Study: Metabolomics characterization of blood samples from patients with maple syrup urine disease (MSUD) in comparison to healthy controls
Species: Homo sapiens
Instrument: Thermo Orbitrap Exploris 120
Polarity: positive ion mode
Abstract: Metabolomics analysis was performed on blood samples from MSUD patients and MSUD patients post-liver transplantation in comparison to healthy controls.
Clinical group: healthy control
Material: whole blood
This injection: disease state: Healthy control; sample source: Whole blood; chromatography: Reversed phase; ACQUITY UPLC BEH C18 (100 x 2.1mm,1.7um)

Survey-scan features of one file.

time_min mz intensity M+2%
2.02 450.2172 4.9e5 28
2.02 369.1824 3.6e5 -
2.02 290.6096 3.2e5 -
2.02 90.0085 3.0e5 -
2.02 88.5092 2.7e5 -
2.02 407.7562 2.3e5 -
2.02 163.9905 2.0e5 -
2.02 112.5197 1.9e5 -
2.02 412.2144 1.9e5 -
2.02 506.2645 1.9e5 -
2.02 337.1046 1.7e5 -
2.02 314.2690 1.4e5 -
2.02 412.3058 1.4e5 -
2.02 422.1856 1.4e5 -
2.02 427.2358 1.3e5 -
2.02 132.0769 1.2e5 -
2.02 372.3108 1.2e5 -
2.02 384.3108 1.2e5 -
2.02 302.6440 1.2e5 -
2.02 408.3320 1.1e5 -
2.02 742.5381 1.0e5 -
2.03 386.2091 2.9e5 -
2.03 120.0151 2.4e5 -
2.03 281.2475 2.3e5 -
2.03 200.9724 1.9e5 -
2.03 68.9935 1.8e5 -
2.03 138.9954 1.8e5 -
2.03 206.6107 1.3e5 -
2.03 181.9882 1.2e5 -
2.03 159.9692 6.9e5 -
2.03 195.9934 4.2e5 -
2.03 312.1348 2.0e5 -
2.03 400.3422 1.2e5 -
2.03 407.1385 1.1e5 -
2.03 328.2847 1.0e5 -
2.04 111.5221 5.8e5 -
2.04 590.3220 5.5e5 -
2.04 274.6253 4.1e5 -
2.04 406.7479 4.0e5 -
2.04 180.9898 3.6e5 -
2.04 299.2581 3.1e5 -
2.04 287.8888 2.4e5 -
2.04 548.2753 2.1e5 -
2.04 418.7480 2.0e5 -
2.04 328.9154 1.5e5 -
2.04 132.0353 1.4e5 -
2.04 227.1241 1.4e5 -
2.04 385.7482 1.2e5 -
2.04 386.3265 1.1e5 -
2.04 512.3347 4.1e5 -
2.04 532.2804 4.0e5 -
2.04 606.2962 3.1e5 -
2.04 540.4990 2.4e5 -
2.04 382.2717 2.3e5 -
2.04 165.9910 1.3e5 -
2.04 420.7636 1.1e5 -
2.04 421.2652 1.1e5 -
2.05 516.3064 6.9e5 -
2.05 209.1536 5.3e5 -
2.05 205.0171 5.0e5 -
2.05 295.1385 1.2e5 -
2.05 598.2594 2.8e5 -
2.05 152.9949 2.5e5 -
2.05 141.9834 2.5e5 -
2.05 550.2764 2.0e5 -
2.05 666.2472 1.5e5 -
2.05 349.5954 1.4e5 -
2.05 452.2775 1.4e5 -
2.05 209.0129 1.3e5 -
2.05 556.2123 1.2e5 -
2.05 162.1125 1.1e5 -
2.05 423.1569 1.1e5 -
2.06 442.2589 1.1e6 18
2.06 278.6097 8.7e5 -
2.06 524.2749 5.5e5 -
2.06 435.1569 2.4e5 -
2.06 540.2490 1.9e5 -
2.06 170.0964 1.6e5 -
2.06 139.9633 1.4e5 -
2.06 430.2586 1.3e5 -
2.06 354.2851 1.1e5 -
2.06 301.6310 1.1e5 -
2.06 114.0167 1.0e5 -
2.06 131.5336 9.7e5 -
2.06 602.3933 4.0e5 -
2.06 571.2995 3.8e5 -
2.06 414.2276 3.6e5 -
2.06 207.0175 3.3e5 -
2.06 342.3002 2.2e5 -
2.06 112.5198 2.0e5 -
2.06 298.6354 1.5e5 -
2.06 297.2424 1.4e5 -
2.06 455.2544 1.3e5 -
2.06 114.0664 1.2e5 -
2.06 634.3097 1.1e5 -
2.07 104.1073 3.2e5 -
2.07 678.4146 1.4e5 -
2.07 524.1998 1.1e5 -
2.07 279.2319 1.0e5 -
2.07 559.8015 4.0e5 -
2.07 286.6354 2.9e5 -
2.07 620.2646 2.4e5 -
2.07 561.2973 1.3e5 -
2.07 530.2884 1.2e5 -
2.07 858.5833 1.0e5 -
2.08 570.3559 1.2e6 -
2.08 528.3087 8.0e5 -
2.08 139.9880 6.6e5 -
2.08 235.1693 2.7e5 -
2.08 538.2762 2.6e5 -
2.08 337.5955 1.9e5 -
2.08 818.9653 1.7e5 -
2.08 626.2833 1.2e5 -
2.08 679.4197 1.1e5 -
2.08 120.0257 1.1e5 -
2.08 547.2995 1.0e6 -
2.08 574.2594 4.8e5 -
2.08 642.2471 3.3e5 -
2.08 579.3975 2.7e5 -
2.08 308.1463 2.2e5 -
2.08 806.9660 1.8e5 -
2.08 666.4145 1.6e5 -
2.08 592.3379 1.6e5 -
2.08 255.2431 1.4e5 -
2.08 608.3118 1.1e5 -
2.08 534.2919 1.1e5 -
2.09 267.1720 9.8e5 -
2.09 219.1955 4.9e5 -
2.09 140.9958 2.8e5 -
2.09 312.2298 2.8e5 -
2.09 289.6310 1.3e5 -
2.09 264.2534 1.3e5 -
2.09 186.9810 1.0e6 14
2.09 500.2750 2.2e5 -
2.09 266.6096 1.8e5 -
2.09 801.9883 1.5e5 -
2.09 470.3687 1.5e5 -
2.10 578.3933 9.1e5 -
2.10 236.2220 2.3e5 -
2.10 667.4201 1.4e5 -
2.10 514.3952 1.4e5 -
2.10 678.9162 1.3e5 -
2.10 560.2936 2.2e5 -
2.10 342.2778 2.1e5 -
2.10 338.2902 1.8e5 -
2.10 426.3425 1.5e5 -
2.10 381.1100 1.4e5 -
2.10 241.1773 1.3e5 -
2.10 200.2009 1.2e5 -
2.10 366.3213 1.1e5 -
2.10 387.2718 1.0e5 -
2.11 382.3163 2.7e5 -
2.11 520.2812 1.5e5 -
2.11 658.2214 1.2e5 -
2.11 306.2639 1.5e6 -
2.11 482.3243 1.2e6 6
2.11 334.2952 2.7e5 -
2.11 610.3091 2.3e5 -
2.11 365.1359 2.2e5 -
2.11 388.2119 2.0e5 -
2.11 289.2373 1.7e5 -
2.11 277.2373 1.2e5 -
2.11 161.9696 1.1e5 -
2.11 796.5260 2.7e5 -
2.11 143.9589 1.6e5 -
2.11 666.9159 1.6e5 -
2.11 322.2952 1.5e5 -
2.11 294.2639 1.3e5 -
2.11 142.9912 1.2e5 -
2.12 226.0121 2.2e5 -
2.12 457.3038 2.0e5 -
2.13 444.3086 1.5e6 4
2.13 421.2326 5.1e5 -
2.13 437.2065 2.7e5 -
2.13 472.3399 1.3e5 -
2.13 434.2079 1.4e5 -
2.14 282.2791 3.4e5 -
2.14 584.3117 2.8e5 -
2.14 508.3400 2.5e5 -
2.14 300.6409 1.7e5 -
2.14 576.4110 1.1e5 -
2.14 279.1591 2.8e5 -
2.14 504.3079 2.2e5 -
2.14 406.2800 1.6e5 -
2.14 185.9889 1.5e5 -
2.15 87.0918 1.3e6 -
2.15 83.0605 9.6e5 -
2.15 128.1184 9.4e5 -
2.15 111.0919 5.7e5 -
2.15 99.0555 4.7e5 -
2.15 113.1075 3.0e5 -
2.15 101.1076 2.6e5 -
2.15 142.1339 1.4e5 -
2.15 149.0233 1.2e5 -
2.15 139.1231 1.6e5 -
2.16 616.4633 1.9e5 -
2.16 321.1665 3.9e5 -
2.16 572.4373 2.2e5 -
2.17 83.0605 1.2e6 -
2.17 87.0918 9.0e5 -
2.17 128.1184 8.5e5 -
2.17 111.0919 4.9e5 -
2.17 113.1075 1.9e5 -
2.18 440.3582 2.8e5 -
2.18 308.2795 2.7e5 -
2.18 484.3845 2.5e5 -
2.18 528.4110 2.4e5 -
2.18 313.2348 1.9e5 -
2.18 401.2873 1.1e5 -
2.19 247.1666 5.9e5 -
2.19 448.2906 3.9e5 -
2.19 396.3319 3.7e5 -
2.19 352.3057 3.1e5 -
2.19 441.1887 2.1e5 -
2.19 335.2792 1.1e5 -
2.19 394.2587 1.1e5 -
2.19 291.2530 2.2e5 -
2.20 336.3109 4.1e5 -
2.20 380.3370 2.0e5 -
2.20 425.2147 4.2e5 -
2.20 572.3715 3.4e5 -
2.20 329.2700 1.9e5 -
2.20 357.2612 1.3e5 -
2.20 480.3351 1.1e5 -
2.20 175.0342 1.6e5 -
2.21 530.3245 1.9e5 -
2.22 614.4474 1.7e5 -
2.22 658.4740 1.4e5 -
2.22 83.0605 1.3e6 -
2.22 99.0555 6.9e5 -
2.22 128.1184 5.6e5 -
2.22 87.0918 5.1e5 -
2.22 97.0762 3.2e5 -
2.22 111.0919 2.3e5 -
2.22 570.4217 2.0e5 -
2.22 465.3572 1.1e5 -
2.23 530.3479 3.4e5 -
2.23 526.3955 1.5e5 -
2.23 502.3163 1.1e5 -
2.23 555.3975 1.4e5 -
2.24 765.9883 1.7e5 -
2.25 695.3588 4.9e5 -
2.25 675.2614 2.5e5 -
2.25 590.4268 2.0e5 -
2.25 414.3215 1.5e5 -
2.25 634.4531 1.5e5 -
2.25 637.3057 1.2e6 7
2.25 502.3740 3.0e5 -
2.25 458.3479 2.8e5 -
2.25 546.4000 2.1e5 -
2.25 659.2879 5.9e5 8
2.25 379.3249 2.1e5 -
2.25 72.7040 1.8e5 -
2.25 75.8186 1.8e5 -
2.25 680.3480 1.6e5 -
2.25 463.1304 1.6e5 -
2.25 442.3531 1.1e5 -
2.26 542.4267 2.5e5 -
2.26 710.3951 1.9e5 -
2.26 676.2648 1.1e5 -
2.26 630.4788 1.1e5 -
2.26 550.6294 1.1e5 -
2.26 463.3027 1.0e5 -
2.27 378.3214 9.6e5 -
2.27 548.3007 4.0e5 -
2.27 406.3527 2.4e5 -
2.27 569.2302 2.0e5 -
2.27 586.4526 1.9e5 -
2.27 766.4899 1.6e5 -
2.27 618.2472 3.0e5 -
2.27 454.3740 2.7e5 -
2.27 531.2741 2.6e5 -
2.27 696.3623 1.9e5 -
2.27 327.2505 1.7e5 -
2.27 589.3275 1.7e5 -
2.27 578.2544 1.3e5 -
2.28 576.3322 1.1e6 8
2.28 498.3997 2.7e5 -
2.28 305.2687 1.5e5 -
2.28 371.2767 1.3e5 -
2.28 574.3168 1.1e5 -
2.28 410.3476 3.0e5 -
2.28 349.2949 1.1e5 -
2.29 366.3214 3.0e5 -
2.29 322.2952 2.1e5 -
2.29 467.3736 1.5e5 -
2.29 580.4087 1.2e5 -
2.29 99.0555 8.8e5 -
2.29 83.0605 4.1e5 -
2.29 489.3552 1.1e5 -
2.30 778.9959 1.2e5 -
2.31 422.2902 1.5e5 -
2.31 536.3073 1.5e5 -
2.32 523.2997 3.6e5 -
2.32 118.5279 1.3e5 -
2.32 452.3372 1.2e5 -
2.32 478.3290 1.0e5 -
2.33 316.6597 2.7e5 -
2.33 288.6409 2.3e5 -
2.33 226.0121 2.1e5 -
2.33 561.3154 2.0e5 -
2.33 507.3686 1.8e5 -
2.33 529.3822 1.3e5 -
2.33 602.4296 1.3e5 -
2.33 406.7481 1.2e5 -
2.33 142.9912 1.1e5 -
2.33 329.7718 1.0e5 -
2.33 644.4948 8.0e5 -
2.33 296.1464 5.8e5 -
2.33 143.9589 1.6e5 -
2.33 132.5313 1.5e5 -
2.33 248.1699 1.0e5 -
2.34 89.5069 1.4e6 -
2.34 186.9810 1.0e6 15
2.34 110.5219 5.6e5 -
2.34 109.0226 4.9e5 -
2.34 139.9880 4.6e5 -
2.34 130.5334 4.0e5 -
2.34 596.2649 3.0e5 -
2.34 485.3560 2.1e5 -
2.34 111.5220 1.6e5 -
2.34 345.2570 1.3e5 -
2.34 654.4145 1.2e5 -
2.34 154.9902 1.1e6 -
2.34 141.9586 8.1e5 -
2.34 554.3931 5.6e5 -
2.34 450.3216 5.0e5 -
2.34 480.3449 4.6e5 -
2.34 159.9692 3.4e5 -
2.34 113.9639 3.4e5 -
2.34 594.3768 3.3e5 -
2.34 561.3975 2.7e5 -
2.34 463.3430 2.6e5 -
2.34 205.0171 2.3e5 -
2.34 536.3899 2.1e5 -
2.34 99.0138 2.0e5 -
2.34 584.4734 1.9e5 -
2.34 605.4238 1.8e5 -
2.34 141.9834 1.7e5 -
2.34 441.3294 1.7e5 -
2.34 621.3976 1.6e5 -
2.34 113.0169 1.4e5 -
2.34 195.9934 1.3e5 -
2.34 100.5102 1.1e5 -
2.34 665.4242 1.1e5 -
2.34 649.4511 1.1e5 -
2.34 112.0182 9.5e5 -
2.34 496.4202 5.5e5 -
2.34 688.5210 4.7e5 -
2.34 517.3713 4.2e5 -
2.34 533.3454 2.8e5 -
2.34 99.5125 2.4e5 -
2.34 443.2196 2.0e5 -
2.34 489.3193 1.9e5 -
2.34 776.5745 1.7e5 -
2.34 180.9898 1.6e5 -
2.34 207.0175 1.3e5 -
2.34 539.2336 1.1e5 -
2.34 209.9460 1.1e5 -
2.35 429.3187 9.4e5 -
2.35 540.4471 3.4e5 -
2.35 577.3713 2.0e5 -
2.35 558.4032 1.9e5 -
2.35 492.8659 1.7e5 -
2.35 401.2663 1.4e5 -
2.35 452.3947 6.5e5 -
2.35 560.3116 6.1e5 -
2.35 473.3449 5.8e5 -
2.35 548.3716 2.6e5 -
2.35 121.9663 2.4e5 -
2.35 123.9645 1.7e5 -
2.35 67.0415 1.7e5 -
2.35 445.2927 1.6e5 -
2.35 536.8913 1.5e5 -
2.35 185.9889 1.5e5 -
2.35 130.5218 1.4e5 -
2.35 357.2402 1.3e5 -
2.36 408.3684 1.0e6 6
2.36 364.3421 8.0e5 -
2.36 363.3105 5.0e5 -
2.36 427.2456 2.3e5 -
2.36 470.8519 1.7e5 -
2.36 385.2925 5.8e5 -
2.36 514.3771 2.7e5 -
2.36 497.4238 1.6e5 -
2.36 337.3142 1.4e5 -
2.37 341.2662 4.5e5 -
2.37 820.5261 2.0e5 -
2.38 492.3636 2.7e5 -
2.38 79.0291 1.4e5 -
2.38 481.3489 1.2e5 -
2.38 386.2959 1.3e5 -
2.38 319.2843 3.3e5 -
2.39 336.3109 7.1e5 -
2.39 83.0605 6.0e5 -
2.39 87.0918 3.5e5 -
2.39 128.1184 3.5e5 -
2.39 470.3504 2.8e5 -
2.39 111.0919 2.5e5 -
2.39 448.3375 2.2e5 -
